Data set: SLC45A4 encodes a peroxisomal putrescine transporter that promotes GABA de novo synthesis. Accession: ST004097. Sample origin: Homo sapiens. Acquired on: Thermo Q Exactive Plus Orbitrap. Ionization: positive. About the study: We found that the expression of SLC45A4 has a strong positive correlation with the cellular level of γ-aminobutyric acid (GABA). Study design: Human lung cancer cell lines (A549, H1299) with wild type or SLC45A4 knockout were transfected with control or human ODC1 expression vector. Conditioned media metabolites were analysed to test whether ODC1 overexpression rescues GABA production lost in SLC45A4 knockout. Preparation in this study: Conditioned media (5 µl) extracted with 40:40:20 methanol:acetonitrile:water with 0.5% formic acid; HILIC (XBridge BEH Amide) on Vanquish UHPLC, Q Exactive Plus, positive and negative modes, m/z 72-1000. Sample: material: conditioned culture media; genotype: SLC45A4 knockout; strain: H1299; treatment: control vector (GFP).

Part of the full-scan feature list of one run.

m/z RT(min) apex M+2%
206.028 6.12 1.8e5 -
462.904 6.12 1.8e5 -
174.082 6.12 1.8e5 -
197.090 6.12 1.3e5 -
304.008 6.12 1.1e5 -
289.162 6.12 7.1e4 -
225.035 6.12 2.3e5 -
422.885 6.12 1.5e5 -
259.115 6.12 1.2e5 -
710.891 6.12 9.1e4 -
201.110 6.12 9.0e4 -
217.973 6.12 7.8e4 -
306.160 6.12 7.0e4 -
599.854 6.13 2.3e5 -
107.967 6.13 2.2e5 -
399.178 6.13 2.1e5 -
177.038 6.13 1.5e5 -
172.058 6.13 1.3e5 -
189.074 6.13 1.2e5 -
356.914 6.13 1.0e5 -
106.046 6.13 9.3e4 -
236.933 6.13 6.9e4 -
366.139 6.14 2.2e5 -
156.042 6.14 2.1e5 -
790.916 6.14 1.0e5 -
333.152 6.14 1.0e5 -
533.910 6.14 2.0e5 -
564.910 6.14 1.6e5 -
284.948 6.14 1.3e5 -
245.136 6.14 9.3e4 -
333.955 6.14 8.8e4 -
450.949 6.14 8.4e4 -
492.908 6.15 2.1e5 -
203.053 6.15 2.1e5 -
544.907 6.15 1.4e5 -
648.892 6.15 1.2e5 -
792.892 6.15 9.6e4 -
173.984 6.15 8.9e4 -
604.954 6.15 8.8e4 -
646.912 6.15 2.1e5 -
317.209 6.15 1.1e5 -
645.435 6.16 1.9e5 -
943.924 6.16 1.9e5 -
656.913 6.16 1.8e5 -
351.210 6.16 1.8e5 -
438.917 6.16 1.6e5 -
532.953 6.16 1.5e5 -
632.928 6.16 1.2e5 -
674.943 6.16 2.3e5 -
599.993 6.16 2.1e5 -
750.897 6.16 1.9e5 -
810.917 6.16 1.9e5 -
123.003 6.16 1.6e5 -
482.906 6.16 1.5e5 -
690.967 6.16 1.1e5 -
189.970 6.17 2.2e5 -
446.956 6.17 2.1e5 -
461.995 6.17 2.1e5 -
350.791 6.17 2.0e5 -
818.971 6.17 2.0e5 -
633.942 6.17 1.8e5 -
345.988 6.17 1.4e5 -
432.720 6.17 1.2e5 -
272.006 6.17 2.3e5 -
604.433 6.17 2.0e5 -
871.951 6.17 1.7e5 -
348.895 6.17 1.5e5 -
530.982 6.17 1.3e5 -
237.967 6.17 1.2e5 -
104.009 6.17 9.7e4 -
135.003 6.18 2.3e5 -
727.438 6.18 2.2e5 -
556.010 6.18 1.8e5 -
914.903 6.18 1.7e5 -
284.994 6.18 1.6e5 -
691.997 6.18 1.4e5 -
643.487 6.18 1.4e5 -
440.948 6.18 1.3e5 -
745.614 6.18 1.2e5 -
518.990 6.18 2.2e5 -
458.970 6.18 2.1e5 -
326.957 6.18 2.1e5 -
252.981 6.18 2.0e5 -
672.996 6.18 2.0e5 -
543.999 6.18 1.9e5 -
533.909 6.18 1.8e5 -
789.949 6.18 1.8e5 -
584.944 6.18 1.6e5 -
638.514 6.18 1.6e5 -
365.073 6.18 1.5e5 -
891.442 6.18 1.5e5 -
212.004 6.18 1.5e5 -
872.918 6.18 1.5e5 -
301.141 6.18 1.4e5 -
586.890 6.18 1.3e5 -
580.994 6.18 1.3e5 -
338.990 6.18 1.3e5 -
433.293 6.18 1.2e5 -
206.040 6.18 1.2e5 -
727.928 6.19 2.3e5 -
541.951 6.19 2.3e5 -
960.964 6.19 2.3e5 -
448.979 6.19 2.0e5 -
850.441 6.19 1.9e5 -
469.936 6.19 1.1e5 -
74.916 6.19 1.0e5 -
660.964 6.19 2.3e5 -
271.981 6.19 1.9e5 -
830.952 6.19 1.8e5 -
404.973 6.19 1.8e5 -
896.002 6.19 1.7e5 -
520.969 6.19 1.6e5 -
984.924 6.19 1.6e5 -
353.976 6.19 1.6e5 -
859.972 6.19 1.5e5 -
502.941 6.19 1.3e5 -
951.966 6.19 1.2e5 -
689.965 6.19 1.2e5 -
427.991 6.19 1.1e5 -
82.027 6.20 1.7e5 -
614.955 6.20 1.7e5 -
806.989 6.20 1.5e5 -
602.485 6.20 1.3e5 -
604.955 6.20 1.3e5 -
903.918 6.20 1.1e5 -
554.999 6.20 1.0e5 -
80.948 6.20 2.1e5 -
266.892 6.20 2.1e5 -
739.906 6.20 1.9e5 -
802.019 6.20 1.5e5 -
742.967 6.20 1.4e5 -
690.938 6.20 1.2e5 -
626.001 6.20 1.1e5 -
832.900 6.21 2.3e5 -
222.071 6.21 2.2e5 -
354.009 6.21 2.1e5 -
435.988 6.21 1.8e5 -
246.951 6.21 1.5e5 -
304.008 6.21 1.4e5 -
573.464 6.21 1.1e5 -
850.939 6.21 1.0e5 -
787.959 6.21 2.3e5 -
256.987 6.21 2.1e5 -
190.003 6.21 1.5e5 -
244.910 6.21 1.5e5 -
501.974 6.21 1.2e5 -
194.102 6.21 1.1e5 -
411.010 6.22 2.4e5 -
797.459 6.22 2.3e5 -
879.462 6.22 2.0e5 -
187.045 6.22 2.0e5 -
345.988 6.22 1.4e5 -
668.893 6.22 1.4e5 -
146.075 6.22 1.0e5 -
609.994 6.22 2.3e5 -
602.948 6.22 2.1e5 -
351.210 6.22 2.0e5 -
748.949 6.22 2.0e5 -
492.908 6.22 2.0e5 -
528.961 6.22 1.8e5 -
408.960 6.22 1.7e5 -
147.016 6.22 1.7e5 -
498.972 6.22 1.6e5 -
386.077 6.22 1.5e5 -
225.205 6.22 1.5e5 -
791.897 6.22 1.2e5 -
602.922 6.22 1.2e5 -
493.013 6.22 1.1e5 -
528.479 6.23 2.0e5 -
84.064 6.23 1.2e5 -
686.436 6.23 2.3e5 -
564.910 6.23 2.2e5 -
662.975 6.23 2.0e5 -
625.943 6.23 1.8e5 -
229.025 6.23 1.6e5 -
682.972 6.23 1.5e5 -
487.189 6.23 1.3e5 -
433.290 6.23 1.2e5 -
690.968 6.23 1.0e5 -
104.009 6.23 1.0e5 -
570.959 6.24 9.4e4 -
574.911 6.24 2.2e5 -
218.108 6.24 2.1e5 -
437.236 6.24 1.7e5 -
350.789 6.24 1.5e5 -
740.895 6.24 1.4e5 -
532.952 6.24 1.2e5 -
157.084 6.24 1.1e5 -
321.950 6.25 2.0e5 -
481.917 6.25 1.8e5 -
162.951 6.25 1.1e5 -
626.909 6.25 2.2e5 -
147.998 6.25 2.2e5 -
465.207 6.25 2.0e5 -
120.987 6.25 1.0e5 -
366.997 6.25 9.5e4 -
263.985 6.25 9.0e4 -
166.017 6.25 8.7e4 -
259.115 6.26 1.6e5 -
189.074 6.26 1.5e5 -
520.920 6.26 1.4e5 -
790.915 6.26 1.3e5 -
360.924 6.26 1.2e5 -
617.887 6.26 1.1e5 -
760.930 6.26 1.1e5 -
493.014 6.26 1.1e5 -
92.037 6.26 1.0e5 -
336.963 6.26 9.2e4 -
323.003 6.26 9.2e4 -
329.168 6.26 8.4e4 -
582.273 6.26 2.2e5 -
289.126 6.26 1.7e5 -
277.089 6.26 1.2e5 -
106.046 6.26 1.1e5 -
353.976 6.26 1.0e5 -
242.100 6.27 1.6e5 -
586.890 6.27 1.4e5 -
872.917 6.27 1.1e5 -
608.935 6.27 1.0e5 -
268.915 6.27 7.7e4 -
289.162 6.27 7.6e4 -
482.906 6.27 1.9e5 -
268.862 6.27 1.9e5 -
533.909 6.27 1.8e5 -
419.970 6.27 1.7e5 -
354.009 6.27 1.3e5 -
285.142 6.27 1.2e5 -
333.955 6.27 1.1e5 -
708.912 6.28 1.9e5 -
399.178 6.28 1.5e5 -
177.038 6.28 1.4e5 -
696.958 6.28 1.0e5 -
300.113 6.28 8.9e4 -
465.267 6.28 8.0e4 -
155.964 6.28 2.2e5 -
544.907 6.28 2.1e5 -
438.917 6.28 2.0e5 -
546.886 6.28 1.6e5 -
422.885 6.28 1.4e5 -
262.134 6.28 1.1e5 -
366.950 6.28 9.0e4 -
308.933 6.28 8.1e4 -
606.906 6.28 8.1e4 -
792.892 6.28 7.9e4 -
233.100 6.29 1.9e5 -
245.136 6.29 1.5e5 -
197.090 6.29 1.1e5 -
228.121 6.29 1.1e5 -
177.135 6.29 2.3e5 -
174.082 6.29 2.2e5 -
710.890 6.29 1.1e5 -
306.884 6.29 8.9e4 -
382.906 6.29 7.9e4 -
566.888 6.29 7.6e4 -
205.058 6.29 5.5e4 -
233.079 6.30 2.1e5 -
462.904 6.30 2.1e5 -
251.953 6.30 1.6e5 -
484.885 6.30 1.2e5 -
284.947 6.30 1.0e5 -
419.276 6.30 9.2e4 -
295.942 6.30 7.7e4 -
570.847 6.30 7.3e4 -
333.188 6.30 7.1e4 -
438.942 6.30 2.2e5 -
241.116 6.30 1.7e5 -
628.888 6.30 1.3e5 -
286.126 6.30 1.1e5 -
321.981 6.30 7.8e4 -
120.987 6.30 7.3e4 -
608.886 6.30 6.5e4 -
401.207 6.30 5.7e4 -
524.904 6.31 2.1e5 -
358.919 6.31 1.8e5 -
331.209 6.31 1.8e5 -
402.883 6.31 1.7e5 -
212.936 6.31 1.6e5 -
340.882 6.31 1.6e5 -
172.058 6.31 1.4e5 -
237.967 6.31 1.4e5 -
317.209 6.31 1.3e5 -
316.935 6.31 8.8e4 -
227.187 6.31 8.0e4 -
212.004 6.31 7.0e4 -
187.094 6.31 6.4e4 -
356.913 6.31 1.4e5 -
630.868 6.31 9.8e4 -
231.120 6.31 6.4e4 -
464.883 6.32 1.2e5 -
323.929 6.32 7.2e4 -
129.000 6.32 7.1e4 -
201.110 6.32 7.0e4 -
380.875 6.32 6.5e4 -
273.095 6.32 6.1e4 -
654.829 6.32 5.4e4 -
509.293 6.32 5.0e4 -
230.026 6.32 5.0e4 -
252.929 6.32 1.6e5 -
333.152 6.32 1.3e5 -
548.866 6.32 1.0e5 -
243.120 6.32 8.9e4 -
213.110 6.32 6.3e4 -
424.864 6.32 5.9e4 -
269.136 6.33 7.1e4 -
208.939 6.33 6.8e4 -
632.847 6.33 6.7e4 -
263.997 6.33 4.8e4 -
526.884 6.34 1.6e5 -
486.865 6.34 1.0e5 -
226.180 6.34 5.5e4 -
209.261 6.35 1.8e5 -
215.978 6.35 1.7e5 -
274.936 6.35 1.7e5 -
198.951 6.35 1.1e5 -
577.872 6.35 8.5e4 -
217.973 6.35 7.2e4 -
248.170 6.35 7.0e4 -
299.968 6.35 6.0e4 -
96.056 6.35 5.9e4 -
345.911 6.35 5.7e4 -
104.108 6.35 1.2e5 -
279.939 6.35 5.2e4 -
268.872 6.35 4.5e4 -
302.974 6.36 2.1e5 -
257.136 6.36 5.4e4 -
144.928 6.36 1.6e5 -
152.203 6.36 9.7e4 -
223.008 6.36 8.9e4 -
286.943 6.36 7.6e4 -
161.165 6.36 5.5e4 -
145.097 6.36 4.4e4 -
239.947 6.37 7.8e4 -
253.924 6.37 5.5e4 -
224.882 6.38 1.1e5 -
319.896 6.38 6.5e4 -
363.163 6.38 6.0e4 -
319.137 6.39 1.2e5 -
129.139 6.40 1.1e5 -
290.853 6.41 7.8e4 -
275.110 6.43 1.6e5 -
104.959 6.44 4.3e4 -
112.113 6.46 6.7e4 -
181.170 6.46 1.3e5 -
155.082 6.50 5.5e4 -
592.940 6.51 5.0e4 -
335.182 6.55 5.3e4 -
401.207 6.56 1.1e5 -
203.934 6.58 1.4e5 -
216.028 6.58 6.1e4 -
157.974 6.59 2.3e5 -
258.033 6.59 4.1e4 -
385.278 6.59 4.4e4 -
247.885 6.61 5.7e4 -
419.276 6.62 2.3e5 -
584.357 6.62 4.1e4 -
291.972 6.62 4.4e4 -
437.291 6.62 4.1e4 -
114.055 6.64 4.3e4 -
166.052 6.65 9.2e4 -
203.996 6.65 4.9e4 -
415.278 6.66 4.6e4 -
100.051 6.66 7.3e4 -
158.118 6.66 4.6e4 -
135.048 6.67 9.1e4 -
163.907 6.68 5.8e4 -
166.055 6.69 4.5e4 -
183.062 6.70 4.7e4 -
111.017 6.70 4.6e4 -
121.072 6.70 4.5e4 -
342.212 6.71 4.2e4 -
241.148 6.73 4.1e4 -
117.030 6.73 4.9e4 -
204.994 6.74 9.5e4 -
144.102 6.75 1.0e5 -
127.123 6.75 6.3e4 -
437.291 6.75 4.3e4 -
101.060 6.75 4.1e4 -
184.046 6.76 9.0e4 -
157.170 6.76 9.4e4 -
111.067 6.76 6.5e4 -
267.144 6.78 4.2e4 -
227.139 6.78 4.2e4 -
231.084 6.79 2.0e5 -
101.071 6.79 1.9e5 -
141.983 6.79 1.2e5 -
201.026 6.79 5.1e4 -
75.101 6.79 4.7e4 -
213.153 6.79 4.2e4 -
225.072 6.79 1.3e5 -
158.097 6.80 4.4e4 -
241.148 6.80 4.2e4 -
181.015 6.80 1.1e5 -
610.932 6.80 9.6e4 -
533.884 6.80 6.6e4 -
158.013 6.80 6.4e4 -
146.093 6.81 7.2e4 -
196.155 6.81 4.7e4 -
360.223 6.81 4.7e4 -
326.217 6.81 4.4e4 -
460.276 6.83 4.3e4 -
